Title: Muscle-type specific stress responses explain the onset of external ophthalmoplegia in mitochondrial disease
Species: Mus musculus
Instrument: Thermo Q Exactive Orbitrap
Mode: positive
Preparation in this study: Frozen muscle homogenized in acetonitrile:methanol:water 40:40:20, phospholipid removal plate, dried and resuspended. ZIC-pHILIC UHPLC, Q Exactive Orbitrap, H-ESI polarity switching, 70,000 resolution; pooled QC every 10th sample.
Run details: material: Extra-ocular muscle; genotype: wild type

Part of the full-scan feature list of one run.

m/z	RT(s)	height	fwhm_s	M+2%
209.092	430	3.7e5	12	-
320.181	430	2.3e5	12	-
142.086	430	1.6e5	16	-
204.107	432	2.1e6	8	-
205.115	433	5.5e5	9	-
204.092	434	1.2e6	9	-
74.060	434	2.7e5	20	-
172.116	434	2.5e5	26	-
106.086	434	2.1e5	29	-
203.813	435	6.3e5	24	-
60.081	435	5.7e5	12	-
86.060	435	3.1e5	37	-
116.071	435	2.9e5	20	-
59.073	436	1.7e6	13	-
120.102	436	5.7e5	16	-
100.112	437	6.1e5	21	-
124.087	437	4.4e5	49	-
204.355	437	4.0e5	23	-
285.083	437	3.5e5	16	-
128.070	439	6.3e5	17	-
84.081	439	2.3e5	29	-
145.050	440	1.4e6	22	-
102.091	440	9.9e5	29	-
203.891	440	4.3e5	10	-
58.064	441	9.2e5	15	-
60.081	441	6.1e5	15	-
204.434	441	5.5e5	27	-
204.358	441	3.1e5	7	-
263.111	441	3.0e5	19	-
59.073	442	2.0e6	7	-
204.104	442	1.2e6	12	-
204.048	442	9.8e5	6	-
59.072	442	4.3e5	21	-
319.115	442	3.2e5	15	-
83.049	442	1.6e5	12	-
204.139	443	2.0e6	16	-
204.042	443	8.0e5	8	-
58.065	443	6.1e5	13	-
204.165	443	5.4e5	19	-
204.081	443	5.2e5	21	-
146.980	443	2.9e5	24	-
60.058	443	2.5e5	10	-
118.082	446	2.1e6	8	-
156.138	446	1.9e6	27	-
204.202	446	8.8e5	15	-
149.117	446	3.7e5	10	-
204.153	447	1.1e6	5	-
204.096	447	7.7e5	21	-
105.074	447	2.1e5	12	-
204.145	448	9.9e5	22	-
184.064	448	6.1e5	17	-
244.152	448	5.5e5	12	-
137.040	449	1.4e6	9	-
112.051	449	5.1e5	30	-
203.816	449	3.0e5	8	-
82.053	450	1.3e6	154	-
132.097	450	3.5e5	10	-
321.202	451	9.3e5	19	-
137.004	451	3.4e5	10	-
380.131	453	4.0e5	16	-
398.166	453	3.7e5	17	-
74.060	453	2.6e5	41	-
118.079	454	8.6e5	19	-
81.045	454	5.6e5	113	-
174.149	454	4.4e5	29	-
251.185	456	3.7e5	48	-
386.167	457	9.5e5	16	-
137.088	457	6.2e5	16	-
805.247	457	3.9e5	16	-
97.040	457	3.4e5	13	-
118.094	458	1.2e6	14	-
291.070	458	9.3e5	72	-
118.099	458	7.4e5	9	-
118.096	458	6.9e5	14	-
118.073	458	6.7e5	13	-
537.185	458	5.4e5	20	-
137.060	458	4.7e5	22	-
137.032	458	3.9e5	22	-
118.092	459	1.8e6	17	-
144.138	459	1.7e6	26	-
205.120	459	7.0e5	14	-
178.072	459	5.8e5	29	-
73.028	459	2.5e5	16	-
202.119	461	6.6e5	35	-
203.048	461	3.7e5	8	-
137.069	461	2.1e5	12	-
539.174	462	2.3e6	21	-
271.093	462	1.8e6	24	-
137.039	462	1.4e6	9	-
72.081	462	4.9e5	27	-
110.035	462	3.9e5	24	-
269.076	463	1.1e6	22	-
118.052	463	8.6e5	16	-
137.037	463	8.5e5	13	-
118.068	463	3.4e5	16	-
193.143	464	5.0e5	133	-
160.062	464	4.1e5	17	-
138.030	464	3.8e5	14	-
59.684	465	2.0e6	21	-
59.684	465	7.1e5	22	-
